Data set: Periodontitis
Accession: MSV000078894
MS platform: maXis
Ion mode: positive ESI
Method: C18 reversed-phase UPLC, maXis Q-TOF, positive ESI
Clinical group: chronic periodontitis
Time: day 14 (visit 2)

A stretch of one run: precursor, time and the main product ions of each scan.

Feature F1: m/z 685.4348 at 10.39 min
(685.4368, 100%);(683.5255, 2%);(683.4297, 2%);(683.4126, 2%);(619.5349, 2%);(550.4102, 3%);(544.5176, 2%);(523.4788, 3%);(497.2865, 2%);(473.0051, 2%);
(394.8564, 2%);(385.2341, 3%);(371.7724, 2%);(362.2555, 3%);(353.2714, 3%);(297.1241, 3%);(164.0127, 3%);(155.0974, 3%);(120.9696, 3%)

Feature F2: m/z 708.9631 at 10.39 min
(708.9634, 100%);(706.5600, 14%);(705.9710, 7%);(705.5916, 16%);(704.5685, 8%);(645.7474, 9%);(577.9008, 9%);(568.5500, 17%);(567.5557, 22%);(566.5586, 43%);
(537.5607, 7%);(527.8308, 6%);(392.8582, 6%);(382.3169, 6%);(381.3035, 7%);(353.2701, 11%);(350.8943, 9%);(300.8818, 7%);(280.9177, 9%);(186.0787, 6%);
(185.0770, 29%);(184.0754, 36%)

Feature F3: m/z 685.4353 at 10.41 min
(685.4347, 100%);(683.4335, 5%);(683.1707, 3%);(546.4860, 3%);(523.4867, 3%);(505.8264, 4%);(406.7163, 3%);(390.8517, 4%);(329.2361, 2%);(327.2265, 2%);
(178.0291, 3%);(164.0090, 3%);(119.0889, 3%);(104.1054, 3%);(102.0641, 3%)

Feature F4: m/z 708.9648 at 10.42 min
(708.9637, 100%);(706.5788, 12%);(706.5396, 5%);(705.9793, 7%);(705.5741, 12%);(705.5085, 5%);(704.5565, 5%);(663.1686, 7%);(628.4249, 5%);(567.5395, 7%);
(566.5481, 18%);(564.5320, 8%);(398.7664, 6%);(382.3047, 5%);(381.2941, 17%);(353.2670, 13%);(342.3150, 4%);(341.3309, 6%);(301.8917, 5%);(186.0806, 7%);
(185.0756, 4%);(184.0755, 54%)

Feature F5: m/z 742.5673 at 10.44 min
(742.5765, 19%);(708.9672, 11%);(708.4610, 9%);(676.2601, 9%);(675.3090, 9%);(604.5427, 7%);(523.4527, 8%);(386.2464, 6%);(385.2365, 35%);(383.3069, 17%);
(382.3042, 32%);(381.2989, 100%);(381.2589, 6%);(185.0759, 6%);(184.0740, 90%);(146.9824, 13%)

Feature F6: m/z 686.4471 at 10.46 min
(686.4451, 100%);(684.1829, 1%);(683.7680, 1%);(645.4573, 1%);(643.4220, 1%);(642.4103, 1%);(546.4657, 1%);(545.4566, 2%);(544.4785, 1%);(535.3323, 1%);
(505.8573, 1%);(433.2707, 1%);(415.8224, 2%);(362.7571, 2%);(282.2769, 1%);(184.0725, 1%);(166.0938, 1%);(164.0082, 2%)

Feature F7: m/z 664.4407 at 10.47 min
(664.4380, 100%);(608.3898, 8%);(607.3767, 5%);(603.7310, 6%);(552.3436, 7%);(551.3224, 15%);(524.4804, 18%);(523.4698, 22%);(522.5300, 5%);(522.4745, 6%);
(508.0917, 6%);(496.2707, 5%);(495.2674, 16%);(439.2013, 13%);(396.7672, 6%);(311.2499, 6%);(299.2595, 7%);(184.0768, 4%)

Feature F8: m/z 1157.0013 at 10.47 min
(787.5383, 8%);(685.4294, 5%);(648.6432, 6%);(496.5753, 13%);(495.5679, 39%);(495.0970, 5%);(494.5670, 100%);(456.8875, 7%)

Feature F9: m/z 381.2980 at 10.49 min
(381.2986, 100%);(379.2882, 5%);(378.2854, 3%);(372.7860, 4%);(372.2708, 2%);(364.2869, 5%);(359.2438, 3%);(341.2331, 5%);(336.2608, 6%);(332.2184, 2%);
(331.2141, 3%);(323.2260, 3%);(313.2113, 3%);(295.1893, 3%);(245.1596, 4%);(136.9346, 3%);(131.0048, 3%);(125.0024, 4%);(109.0986, 7%)

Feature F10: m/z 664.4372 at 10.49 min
(664.4350, 100%);(662.4819, 3%);(661.4805, 2%);(607.3908, 4%);(552.3144, 3%);(551.3287, 4%);(524.4710, 3%);(523.4705, 6%);(496.2727, 5%);(495.2662, 8%);
(439.2003, 3%);(360.2577, 3%);(299.2729, 2%);(184.0752, 4%);(158.9666, 2%)

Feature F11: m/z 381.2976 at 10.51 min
(381.2988, 100%);(379.2916, 5%);(379.1461, 5%);(378.7946, 5%);(378.3026, 4%);(372.7837, 5%);(372.2905, 5%);(364.2645, 4%);(360.2447, 4%);(359.2403, 5%);
(341.2394, 6%);(337.2562, 5%);(331.2132, 8%);(323.2278, 6%);(313.2140, 4%);(295.1833, 4%);(242.0711, 4%);(223.0466, 7%)

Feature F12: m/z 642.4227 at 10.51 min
(642.4242, 100%);(639.9795, 5%);(634.4625, 4%);(606.9039, 3%);(519.3563, 4%);(460.8229, 3%);(421.7401, 4%);(390.8505, 3%);(348.1694, 5%)

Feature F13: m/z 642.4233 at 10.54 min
(642.4241, 100%);(640.4548, 1%);(639.4202, 2%);(612.8245, 1%);(596.8027, 1%);(594.8116, 1%);(571.3317, 1%);(502.7448, 1%);(473.1014, 2%);(471.1104, 2%);
(394.8721, 1%);(393.8414, 1%);(378.8012, 1%);(240.9199, 1%);(116.0611, 1%)

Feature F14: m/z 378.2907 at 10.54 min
(378.2923, 100%);(359.2381, 16%);(341.2463, 19%);(336.2574, 18%);(331.8992, 21%);(327.2420, 18%);(313.2045, 16%);(243.9375, 19%);(222.9139, 13%)

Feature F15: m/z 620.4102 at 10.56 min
(620.4095, 100%);(618.4114, 2%);(617.9147, 2%);(617.4750, 4%);(617.4046, 2%);(600.3965, 2%)

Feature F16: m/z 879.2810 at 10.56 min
(475.1024, 11%);(474.1022, 22%);(473.1015, 81%);(472.1055, 26%);(471.1040, 100%);(397.1616, 4%);(172.1158, 27%);(128.1459, 4%);(116.0519, 9%)

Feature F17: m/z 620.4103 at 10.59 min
(620.4097, 100%);(618.4631, 1%);(618.4310, 1%);(617.4772, 1%);(617.3876, 1%);(601.1705, 1%);(595.1266, 1%);(567.3067, 1%);(522.5999, 1%);(406.2743, 1%);
(372.2760, 1%);(369.3123, 1%);(315.7141, 1%);(199.9340, 1%)

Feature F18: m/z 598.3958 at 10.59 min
(598.3964, 100%);(595.3793, 5%)

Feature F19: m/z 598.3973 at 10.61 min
(598.3981, 100%);(596.4139, 1%);(595.8990, 1%);(595.4853, 1%);(595.3809, 2%);(550.7435, 1%);(536.7992, 2%);(498.7870, 1%);(488.2831, 1%);(450.8218, 1%);
(348.7633, 1%);(337.3050, 1%);(226.9518, 1%)

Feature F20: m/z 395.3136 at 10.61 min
(395.3152, 100%);(393.2971, 4%);(393.2020, 5%);(392.3128, 6%);(378.2847, 12%);(371.7742, 9%);(355.2593, 4%);(337.2288, 4%);(184.0738, 5%)

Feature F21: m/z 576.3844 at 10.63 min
(576.3822, 100%);(574.4426, 4%);(574.4247, 5%);(573.4150, 4%);(533.2387, 6%);(414.8374, 4%);(401.3276, 7%);(400.8338, 4%);(370.8735, 7%);(342.8738, 5%);
(322.8583, 4%);(308.9039, 4%);(301.2171, 5%);(245.1814, 6%);(220.9340, 4%);(124.0792, 9%)

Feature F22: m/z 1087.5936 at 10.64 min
(1087.5927, 100%);(687.4269, 5%);(686.4396, 16%);(685.4355, 20%);(666.4750, 8%);(574.3328, 6%);(555.2969, 7%);(543.4975, 5%);(542.4993, 9%);(537.2911, 5%)

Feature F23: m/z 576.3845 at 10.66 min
(576.3840, 100%);(574.4296, 1%);(573.8951, 2%);(573.4329, 1%);(573.2858, 1%);(567.7029, 1%);(565.8912, 2%);(557.4266, 1%);(547.0705, 1%);(546.3777, 1%);
(533.2256, 1%);(528.8279, 1%);(510.7705, 1%);(478.3368, 1%);(459.2020, 1%);(437.2303, 1%);(392.8565, 1%);(386.9329, 1%);(362.8640, 1%);(312.8829, 1%);
(300.8903, 1%);(217.1558, 1%)

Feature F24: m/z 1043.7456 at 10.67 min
(1043.7570, 9%);(823.2289, 5%);(687.4828, 8%);(687.4368, 11%);(686.4373, 46%);(685.4352, 100%);(641.7748, 5%);(494.5726, 7%)

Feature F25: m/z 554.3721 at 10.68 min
(554.3714, 100%);(552.6470, 5%);(552.4083, 3%);(552.3546, 9%);(551.6371, 4%);(543.3760, 5%);(256.1285, 5%)

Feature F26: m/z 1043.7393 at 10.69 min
(688.4318, 5%);(687.4390, 20%);(686.5312, 5%);(686.4357, 45%);(685.4377, 100%);(385.2386, 5%);(158.9652, 14%)

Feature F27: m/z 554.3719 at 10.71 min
(554.3715, 100%);(552.3748, 1%);(551.8523, 2%);(551.6362, 2%);(551.5586, 1%);(551.3548, 1%);(518.3489, 1%);(420.8827, 1%);(309.3494, 1%);(222.9082, 1%);
(210.1196, 1%)

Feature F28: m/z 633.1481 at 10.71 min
(633.1484, 100%);(631.4354, 12%);(598.4015, 9%);(545.4086, 5%);(529.0090, 8%);(362.9261, 6%);(226.9501, 5%);(158.9638, 14%)

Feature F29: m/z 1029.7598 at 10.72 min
(1029.7614, 7%);(993.1868, 9%);(977.6891, 5%);(934.0952, 5%);(687.5212, 9%);(687.4361, 15%);(686.4407, 70%);(685.5280, 7%);(685.4337, 100%);(496.3513, 5%);
(367.3079, 6%);(146.9864, 8%)

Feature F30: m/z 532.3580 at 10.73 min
(532.3585, 100%);(530.4058, 3%);(529.9023, 3%);(529.8550, 2%);(529.4000, 5%);(502.8297, 3%);(371.2638, 4%);(329.2437, 6%);(240.9156, 4%);(177.1064, 6%)
